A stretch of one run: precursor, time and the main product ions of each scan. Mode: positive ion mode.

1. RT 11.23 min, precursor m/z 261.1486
major (above 50% of base peak)	98.9746 / 261.1469
moderate (15-50%)	139.9998 / 158.9992
minor (below 15%)	135.1174

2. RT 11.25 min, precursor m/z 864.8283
major (above 50% of base peak)	565.5183 / 577.5174 / 591.5339
moderate (15-50%)	593.5841
minor (below 15%)	549.4825 / 563.5068 / 564.4951 / 579.5402 / 605.5449 / 619.6044

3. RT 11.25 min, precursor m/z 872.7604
major (above 50% of base peak)	872.7642
minor (below 15%)	339.2892 / 549.4871 / 573.4875 / 575.5048 / 577.5180 / 599.5154 / 601.5188 / 603.5322 / 855.7361

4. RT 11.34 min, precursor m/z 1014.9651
major (above 50% of base peak)	714.6451 / 715.6501 / 717.6641 / 997.9056
moderate (15-50%)	602.5195 / 603.5257 / 688.6294 / 689.6345 / 713.6357 / 716.6606

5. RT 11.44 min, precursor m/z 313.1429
major (above 50% of base peak)	91.0560 / 149.0227 / 313.1438
moderate (15-50%)	205.0826
minor (below 15%)	121.1019 / 211.0943 / 212.1198 / 239.0701 / 255.1300 / 296.2243

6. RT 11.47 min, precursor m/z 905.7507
major (above 50% of base peak)	604.5343 / 605.5452 / 606.5490
moderate (15-50%)	603.5363
minor (below 15%)	577.5181 / 578.5154 / 631.5716 / 632.5732 / 888.7878 / 888.8176

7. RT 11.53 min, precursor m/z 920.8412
major (above 50% of base peak)	621.5570 / 920.8380
moderate (15-50%)	623.5735 / 649.5893
minor (below 15%)	367.3378 / 369.3516 / 647.5730 / 675.6079

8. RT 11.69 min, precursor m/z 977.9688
major (above 50% of base peak)	578.5192 / 678.6453 / 704.6601
moderate (15-50%)	563.5013 / 564.5033 / 577.5151 / 677.6414 / 690.6457 / 692.6611 / 703.6567

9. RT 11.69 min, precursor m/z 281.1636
major (above 50% of base peak)	149.0229 / 150.0259 / 151.0276
moderate (15-50%)	207.0920 / 281.1667
minor (below 15%)	121.0274 / 122.0310 / 123.0343 / 205.0885 / 206.0900

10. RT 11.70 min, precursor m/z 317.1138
major (above 50% of base peak)	317.1132
minor (below 15%)	62.9846 / 86.0985 / 102.0853 / 172.1103 / 256.9651 / 258.2507 / 282.2278 / 282.2455 / 299.2760

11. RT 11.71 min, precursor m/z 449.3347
major (above 50% of base peak)	59.0618
minor (below 15%)	102.1301 / 171.1765 / 361.0229

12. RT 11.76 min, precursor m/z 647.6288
major (above 50% of base peak)	647.6305
minor (below 15%)	57.0733 / 71.0886 / 347.1736 / 441.2796 / 441.3000

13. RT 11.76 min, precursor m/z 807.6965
major (above 50% of base peak)	807.6982
minor (below 15%)	184.0720 / 439.3664 / 439.3843 / 536.4794 / 602.5229 / 624.4753 / 624.5188 / 744.4512 / 748.5504

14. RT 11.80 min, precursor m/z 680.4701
major (above 50% of base peak)	663.4481
moderate (15-50%)	551.3219 / 607.3884
minor (below 15%)	439.2013 / 495.2668

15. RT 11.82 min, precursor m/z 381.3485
major (above 50% of base peak)	102.1289
moderate (15-50%)	103.1325 / 381.3532
minor (below 15%)	60.0839 / 147.1182 / 149.0283 / 191.1786 / 271.2430 / 299.2725 / 311.2734

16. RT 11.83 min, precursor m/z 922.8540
major (above 50% of base peak)	623.5731 / 649.5880 / 922.8558
minor (below 15%)	367.3370 / 621.5560 / 651.6019

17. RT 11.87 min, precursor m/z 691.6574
major (above 50% of base peak)	413.2644 / 691.6552
moderate (15-50%)	301.1401

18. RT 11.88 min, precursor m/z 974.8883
major (above 50% of base peak)	675.6056 / 974.8880
moderate (15-50%)	649.5838
minor (below 15%)	367.3373 / 369.3477 / 621.5551 / 623.5759 / 647.5762 / 651.6073 / 701.6235

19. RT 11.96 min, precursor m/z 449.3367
major (above 50% of base peak)	449.3387
moderate (15-50%)	59.0638
minor (below 15%)	367.2459 / 368.3457 / 430.9217

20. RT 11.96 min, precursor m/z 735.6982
major (above 50% of base peak)	735.6973
moderate (15-50%)	369.3538
minor (below 15%)	175.1441 / 184.0715 / 189.1717 / 247.2361 / 447.4231 / 527.4875 / 609.5705 / 610.2520

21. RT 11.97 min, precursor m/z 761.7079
major (above 50% of base peak)	184.0731 / 761.7132
minor (below 15%)	185.0739 / 367.3299 / 367.3477 / 369.3547 / 459.4215 / 473.4286

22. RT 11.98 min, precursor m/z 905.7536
major (above 50% of base peak)	605.5435 / 606.5510
moderate (15-50%)	603.5278 / 604.5346
minor (below 15%)	577.5172 / 578.5220 / 599.4955 / 625.5211 / 632.5662 / 888.8245

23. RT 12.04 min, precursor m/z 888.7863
major (above 50% of base peak)	888.7940
moderate (15-50%)	589.5156 / 603.5346
minor (below 15%)	575.4969 / 591.5261 / 601.5184 / 615.5378 / 617.5511 / 871.7787 / 871.9153

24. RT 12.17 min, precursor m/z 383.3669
major (above 50% of base peak)	301.1402 / 383.3612
moderate (15-50%)	301.2885
minor (below 15%)	175.1479 / 189.1633 / 229.1928 / 231.2142 / 271.2381 / 287.2775 / 313.2911

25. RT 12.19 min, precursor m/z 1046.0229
major (above 50% of base peak)	746.7073
moderate (15-50%)	603.5316 / 604.5358 / 631.5652 / 632.5682 / 717.6723 / 718.6741 / 745.7045
minor (below 15%)	744.6971 / 1028.9688

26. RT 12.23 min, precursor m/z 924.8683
major (above 50% of base peak)	623.5740 / 651.6041 / 924.8649
minor (below 15%)	367.3364 / 369.3526 / 601.5143 / 603.5273 / 625.5190 / 907.7567

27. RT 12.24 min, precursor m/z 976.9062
major (above 50% of base peak)	976.8967
moderate (15-50%)	649.5881 / 677.6158
minor (below 15%)	367.3301 / 369.3515 / 621.5549 / 623.5762 / 651.6040 / 675.6046 / 703.6388

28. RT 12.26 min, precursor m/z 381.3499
major (above 50% of base peak)	102.1282
moderate (15-50%)	103.1315 / 381.3493
minor (below 15%)	60.0829 / 149.0235 / 191.1790 / 299.2725 / 311.2737

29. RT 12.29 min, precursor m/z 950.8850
major (above 50% of base peak)	649.5876 / 950.8757
moderate (15-50%)	651.6044
minor (below 15%)	367.3392 / 603.5446 / 621.5634 / 623.5756 / 627.5305 / 651.5319 / 677.6315

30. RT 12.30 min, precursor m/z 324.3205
major (above 50% of base peak)	149.0226 / 324.3248
moderate (15-50%)	205.0853 / 279.1582
minor (below 15%)	88.1138 / 121.0288 / 139.0149 / 223.1027 / 263.9973 / 307.2534

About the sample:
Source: Homo sapiens
Sample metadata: time: 24 hours; treatment: BSA-oleic acid; dose: 200 uM; medium: delipidated serum DMEM; strain: HuH-7_Lok; material: cells; genotype: LOC antisense knockdown; method: positive mode QTOF
Dataset: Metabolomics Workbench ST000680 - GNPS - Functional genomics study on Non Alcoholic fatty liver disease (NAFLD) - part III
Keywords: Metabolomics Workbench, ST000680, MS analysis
